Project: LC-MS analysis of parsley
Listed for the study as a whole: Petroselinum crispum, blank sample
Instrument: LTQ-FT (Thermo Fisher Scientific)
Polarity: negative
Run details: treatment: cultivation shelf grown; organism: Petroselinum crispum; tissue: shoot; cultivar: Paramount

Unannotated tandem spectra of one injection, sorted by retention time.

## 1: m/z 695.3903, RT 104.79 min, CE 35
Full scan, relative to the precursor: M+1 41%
297.1561 (32), 309.2347 (24), 311.1027 (33), 331.2027 (30), 352.9705 (19), 385.2379 (59), 631.0847 (31), 635.4146 (33), 663.4788 (100), 677.1372 (19)

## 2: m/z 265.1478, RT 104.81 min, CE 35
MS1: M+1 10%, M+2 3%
79.9202 (32), 81.0847 (4), 97.9355 (100), 178.0193 (7), 222.2604 (8), 237.2923 (3), 239.0380 (2)

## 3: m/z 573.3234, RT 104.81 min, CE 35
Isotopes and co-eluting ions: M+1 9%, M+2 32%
260.7268 (1), 368.1515 (1), 499.2794 (2), 514.5645 (2), 519.4632 (100), 526.7620 (1), 529.0306 (3), 537.7176 (2), 555.1931 (2), 555.8212 (2)

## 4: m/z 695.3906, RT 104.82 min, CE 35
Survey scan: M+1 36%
297.2660 (38), 309.2021 (22), 311.1750 (25), 331.1979 (16), 385.3114 (32), 619.4349 (14), 631.0278 (16), 635.4685 (31), 663.4507 (100), 677.5215 (28)

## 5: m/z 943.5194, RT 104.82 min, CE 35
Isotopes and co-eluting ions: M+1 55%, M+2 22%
379.2173 (47), 397.3614 (57), 629.0081 (54), 630.1321 (39), 657.1747 (50), 675.2011 (35), 907.2202 (73), 908.3582 (100), 926.1653 (34), 927.0240 (62)

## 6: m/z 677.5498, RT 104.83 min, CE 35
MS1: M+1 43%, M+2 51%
561.8743 (19), 593.0668 (21), 617.6373 (17), 631.5274 (30), 633.3417 (38), 639.0718 (14), 645.4689 (16), 657.6412 (20), 659.5558 (100), 660.5788 (15)

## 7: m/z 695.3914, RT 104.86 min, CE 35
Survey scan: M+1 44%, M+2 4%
297.1209 (43), 309.1829 (21), 311.1760 (44), 325.1521 (19), 385.3298 (46), 619.4233 (20), 631.1281 (27), 635.4431 (33), 663.5025 (100), 677.5083 (20)

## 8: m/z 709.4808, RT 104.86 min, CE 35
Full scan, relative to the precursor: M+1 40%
279.2992 (100), 280.2733 (23), 387.3835 (12), 447.3694 (16), 448.3003 (2), 649.7681 (1), 655.9305 (1), 666.5665 (2)

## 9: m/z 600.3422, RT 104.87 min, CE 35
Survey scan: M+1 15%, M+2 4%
233.2005 (15), 290.1532 (22), 345.7900 (28), 554.4062 (24), 556.4506 (16), 557.1345 (14), 564.0472 (100), 581.4754 (69), 582.5412 (37), 583.4966 (58)

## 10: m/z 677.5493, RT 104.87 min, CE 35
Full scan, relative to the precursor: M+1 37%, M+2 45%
517.6159 (33), 551.8105 (26), 597.7558 (35), 609.1602 (33), 615.8706 (100), 623.5001 (50), 632.7792 (56), 641.0064 (38), 659.1685 (60), 659.7901 (97)

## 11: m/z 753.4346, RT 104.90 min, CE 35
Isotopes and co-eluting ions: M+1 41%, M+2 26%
401.4401 (35), 410.9066 (31), 606.5239 (30), 607.4393 (33), 633.6684 (34), 677.6398 (35), 695.7514 (94), 698.3695 (29), 717.6029 (100), 721.5840 (28)

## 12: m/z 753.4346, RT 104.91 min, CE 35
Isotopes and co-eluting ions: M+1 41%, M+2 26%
224.2161 (62), 286.9937 (77), 295.9449 (73), 694.4086 (84), 700.7103 (83), 709.1234 (63), 710.4105 (95), 717.5806 (100), 718.6175 (73), 722.6385 (61)

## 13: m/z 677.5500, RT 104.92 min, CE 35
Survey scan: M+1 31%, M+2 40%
376.1917 (48), 467.3063 (55), 591.4261 (34), 613.2425 (39), 615.6653 (100), 633.3270 (76), 639.4653 (59), 641.1639 (46), 642.1691 (43), 659.6653 (95)

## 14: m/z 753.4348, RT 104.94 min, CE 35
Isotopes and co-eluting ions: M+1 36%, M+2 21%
249.2930 (30), 387.1674 (27), 507.3937 (22), 647.9265 (35), 651.6874 (25), 693.1024 (28), 699.5763 (60), 716.7296 (100), 721.5367 (27), 735.6139 (20)

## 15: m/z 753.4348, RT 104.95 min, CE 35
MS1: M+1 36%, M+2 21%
330.4005 (52), 370.2663 (45), 603.3069 (52), 669.6525 (38), 679.8867 (67), 696.6401 (96), 699.6160 (100), 700.6369 (71), 722.5202 (97), 736.6233 (91)

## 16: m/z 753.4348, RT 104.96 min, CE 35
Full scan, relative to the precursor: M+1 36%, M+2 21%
355.7534 (4), 388.4308 (6), 537.7321 (5), 639.5774 (6), 697.5698 (5), 701.7698 (100), 711.6315 (8), 719.6172 (7), 723.7480 (9), 737.9048 (9)

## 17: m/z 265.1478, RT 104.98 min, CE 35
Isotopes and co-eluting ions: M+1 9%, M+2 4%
80.0538 (45), 97.8747 (5), 190.9634 (3), 202.1357 (5), 229.1367 (4), 265.1498 (100)

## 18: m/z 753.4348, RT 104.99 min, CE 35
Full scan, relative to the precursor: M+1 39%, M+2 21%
249.2938 (90), 399.6631 (52), 400.4451 (47), 468.3132 (78), 587.9289 (54), 636.6556 (48), 706.9928 (55), 721.4553 (100), 734.5801 (65), 735.7797 (73)

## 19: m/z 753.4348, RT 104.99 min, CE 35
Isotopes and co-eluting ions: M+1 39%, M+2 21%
265.0755 (36), 444.7018 (77), 613.0047 (44), 633.0937 (40), 655.5044 (53), 678.2943 (64), 696.8767 (47), 718.3239 (40), 736.1520 (93), 736.8152 (100)

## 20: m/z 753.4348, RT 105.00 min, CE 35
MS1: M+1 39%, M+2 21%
443.2266 (5), 463.4186 (4), 546.6286 (4), 692.1758 (6), 699.4631 (4), 700.9114 (8), 701.6983 (100), 711.6232 (9), 716.6345 (4), 723.5620 (11)

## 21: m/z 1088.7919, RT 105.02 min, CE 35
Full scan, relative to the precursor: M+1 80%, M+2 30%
712.7000 (7), 713.6372 (9), 758.3673 (31), 759.3671 (35), 836.6545 (6), 949.9543 (3), 1042.6919 (22), 1043.5496 (100), 1044.2917 (2)

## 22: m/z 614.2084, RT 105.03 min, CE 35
524.2592 (37), 567.7445 (16), 596.1796 (100)

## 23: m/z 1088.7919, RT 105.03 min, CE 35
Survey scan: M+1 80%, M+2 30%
760.8340 (3), 1043.9259 (100), 1044.9342 (12), 1072.1362 (24)

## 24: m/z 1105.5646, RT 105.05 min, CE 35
544.1223 (19), 644.2277 (22), 873.9587 (19), 876.3745 (10), 1059.5107 (4), 1085.9116 (100), 1086.6984 (33), 1095.1516 (11)

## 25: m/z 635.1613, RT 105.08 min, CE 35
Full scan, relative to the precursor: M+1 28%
284.0723 (20), 299.1011 (100), 341.1358 (6), 575.2430 (7), 589.2768 (1), 593.2935 (12)

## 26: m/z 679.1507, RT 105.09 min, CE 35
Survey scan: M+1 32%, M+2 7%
632.9615 (2), 635.2123 (100), 636.5595 (1), 655.8485 (2)

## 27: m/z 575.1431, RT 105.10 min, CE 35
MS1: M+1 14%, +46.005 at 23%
457.2691 (3), 487.1356 (3), 501.2108 (17), 519.2181 (4), 531.1279 (100)

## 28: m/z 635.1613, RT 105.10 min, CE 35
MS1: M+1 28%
284.0789 (19), 285.1186 (8), 299.1449 (100), 300.0843 (47), 341.1609 (5), 473.1927 (2), 575.2087 (3), 576.5289 (4), 593.1747 (8), 594.2377 (11)

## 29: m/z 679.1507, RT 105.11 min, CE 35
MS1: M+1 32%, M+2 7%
589.7800 (2), 605.8816 (6), 623.3214 (2), 632.2263 (3), 633.4014 (3), 634.5762 (6), 635.4006 (8), 636.2913 (100), 656.7131 (12), 657.7283 (12)

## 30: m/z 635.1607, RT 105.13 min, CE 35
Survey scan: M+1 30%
284.1250 (20), 299.1417 (100), 341.1862 (5), 473.1635 (2), 503.1210 (2), 575.2432 (6), 593.2137 (12)

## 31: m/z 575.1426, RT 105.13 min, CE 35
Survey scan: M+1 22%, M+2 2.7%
429.2405 (2), 457.3705 (4), 487.3067 (2), 500.5772 (1), 501.2466 (18), 519.0637 (5), 531.1941 (100)

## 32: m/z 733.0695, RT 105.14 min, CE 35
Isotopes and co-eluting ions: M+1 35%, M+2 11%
557.0349 (4), 647.1570 (100), 658.6051 (1), 689.1514 (82), 710.3411 (1), 711.1904 (1), 714.8170 (1)

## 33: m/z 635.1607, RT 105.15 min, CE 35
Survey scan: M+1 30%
284.1261 (20), 285.1865 (5), 299.1046 (100), 300.1322 (28), 341.1313 (5), 342.1932 (2), 575.2568 (5), 576.3273 (3), 593.2296 (11), 594.3087 (6)

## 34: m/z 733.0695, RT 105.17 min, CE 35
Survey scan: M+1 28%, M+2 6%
557.1701 (3), 647.2009 (100), 658.6263 (2), 689.1479 (87), 711.1096 (2)

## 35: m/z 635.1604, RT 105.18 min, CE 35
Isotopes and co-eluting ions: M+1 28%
284.0504 (20), 285.0841 (7), 299.1083 (100), 300.1879 (38), 341.1562 (6), 342.1565 (2), 575.2360 (3), 576.3222 (6), 593.2428 (9), 594.2458 (6)

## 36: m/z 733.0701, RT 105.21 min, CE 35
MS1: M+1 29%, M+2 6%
541.6550 (2), 557.1274 (3), 575.3157 (1), 586.6675 (5), 642.6435 (1), 647.1405 (100), 658.6303 (6), 659.7234 (2), 686.7180 (1), 689.1689 (88)

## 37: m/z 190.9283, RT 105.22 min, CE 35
102.8968 (1), 146.8332 (100)

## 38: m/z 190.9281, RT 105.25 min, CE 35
146.8469 (100)

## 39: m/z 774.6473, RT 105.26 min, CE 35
482.7269 (35), 628.6437 (100), 701.1287 (30), 709.3338 (21), 728.1375 (43), 731.8633 (25), 743.7947 (18), 747.7483 (30), 751.3071 (17), 755.8514 (16)

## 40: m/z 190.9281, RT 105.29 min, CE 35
146.8462 (100)

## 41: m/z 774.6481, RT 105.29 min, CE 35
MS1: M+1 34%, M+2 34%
336.9745 (5), 482.7231 (30), 628.5397 (100), 683.5389 (6), 718.3314 (4), 728.2234 (8), 728.9286 (4), 729.9811 (8), 730.8339 (4), 756.3829 (5)

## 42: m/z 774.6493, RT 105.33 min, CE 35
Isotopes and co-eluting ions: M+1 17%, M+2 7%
336.9223 (6), 482.5222 (18), 628.6091 (100), 684.7604 (11), 700.6676 (5), 728.2307 (3), 728.9182 (6), 730.1518 (4), 735.9218 (3), 752.1179 (4)

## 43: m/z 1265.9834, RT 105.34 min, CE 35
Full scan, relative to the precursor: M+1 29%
973.9506 (8), 1006.1718 (12), 1088.8906 (7), 1106.0576 (100), 1119.1669 (31), 1134.8547 (10), 1176.2804 (6), 1191.3320 (16), 1219.4650 (5), 1246.1637 (7)

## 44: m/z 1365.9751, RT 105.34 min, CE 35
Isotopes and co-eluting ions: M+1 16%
993.2430 (28), 1061.7198 (9), 1205.1133 (52), 1219.4855 (100), 1221.6172 (30), 1275.1277 (34), 1276.1908 (25), 1297.0620 (12), 1317.3242 (20), 1345.6235 (21)

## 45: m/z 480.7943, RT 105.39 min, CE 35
334.8091 (100), 336.9230 (69), 395.0882 (6), 434.8879 (15), 436.1407 (20), 436.8677 (78), 448.1401 (7), 458.0446 (10), 459.1916 (8), 463.0545 (7)

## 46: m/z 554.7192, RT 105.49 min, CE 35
408.8152 (31), 466.7302 (5), 474.3658 (4), 480.7809 (100), 498.6613 (15), 508.8734 (6), 510.6028 (38), 511.3863 (6), 526.6078 (4), 537.0634 (20)

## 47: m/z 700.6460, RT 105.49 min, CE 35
554.8152 (100), 610.8813 (39), 626.5919 (43), 637.9500 (17), 641.2601 (15), 654.4863 (54), 656.5706 (59), 678.9586 (16), 682.6004 (51), 683.7856 (15)

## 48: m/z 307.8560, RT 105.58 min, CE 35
217.9814 (3), 219.8843 (2), 233.8945 (2), 261.9436 (1), 263.8225 (100), 289.8507 (5)

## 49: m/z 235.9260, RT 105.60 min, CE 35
145.8612 (100), 173.5309 (1), 191.2678 (2), 191.9228 (6), 217.9485 (1)

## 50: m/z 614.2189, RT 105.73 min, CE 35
497.8990 (20), 523.8610 (35), 526.8707 (51), 569.5569 (100), 584.9581 (18), 591.5307 (13), 602.7041 (16)

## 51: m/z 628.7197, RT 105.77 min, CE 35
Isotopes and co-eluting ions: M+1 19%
482.4592 (100), 585.1568 (10)

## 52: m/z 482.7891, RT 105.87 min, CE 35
190.9517 (6), 262.9728 (2), 292.8390 (5), 335.0534 (1), 336.9054 (100), 438.7895 (8), 473.8709 (3)

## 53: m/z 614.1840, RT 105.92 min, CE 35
246.9779 (41), 320.1266 (16), 467.8604 (23), 524.5765 (13), 569.1232 (40), 586.3145 (100)

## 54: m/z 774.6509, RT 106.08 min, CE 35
336.9968 (3), 482.5123 (25), 484.5836 (3), 628.0978 (36), 628.7271 (100), 644.1353 (18), 684.7520 (11), 730.6262 (11)

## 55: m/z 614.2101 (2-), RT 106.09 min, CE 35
321.2782 (30), 336.8679 (20), 466.7903 (13), 482.7137 (14), 523.9490 (81), 525.3298 (20), 539.9326 (18), 552.1236 (13), 570.1339 (100), 570.9736 (24)

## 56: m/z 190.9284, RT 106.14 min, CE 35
146.8835 (100)

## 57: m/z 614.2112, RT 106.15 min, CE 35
248.9267 (20), 537.8322 (43), 569.5625 (100), 596.7889 (43)

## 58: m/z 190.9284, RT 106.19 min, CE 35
146.8948 (100)

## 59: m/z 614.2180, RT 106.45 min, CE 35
433.6820 (12), 468.0571 (74), 523.5366 (63), 524.6882 (17), 541.3475 (57), 560.0804 (24), 569.6219 (100), 570.7692 (65), 596.5078 (23)

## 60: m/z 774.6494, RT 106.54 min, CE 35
482.5593 (61), 628.1046 (20), 628.7119 (100), 684.9196 (9), 700.4384 (40), 718.1331 (13), 723.4850 (12), 729.2783 (16), 738.5705 (15), 752.4505 (18)

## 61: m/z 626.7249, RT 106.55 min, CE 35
335.0444 (14), 480.6491 (100), 482.8387 (17), 552.8171 (33)

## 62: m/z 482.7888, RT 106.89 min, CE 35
191.1041 (7), 336.7121 (100)
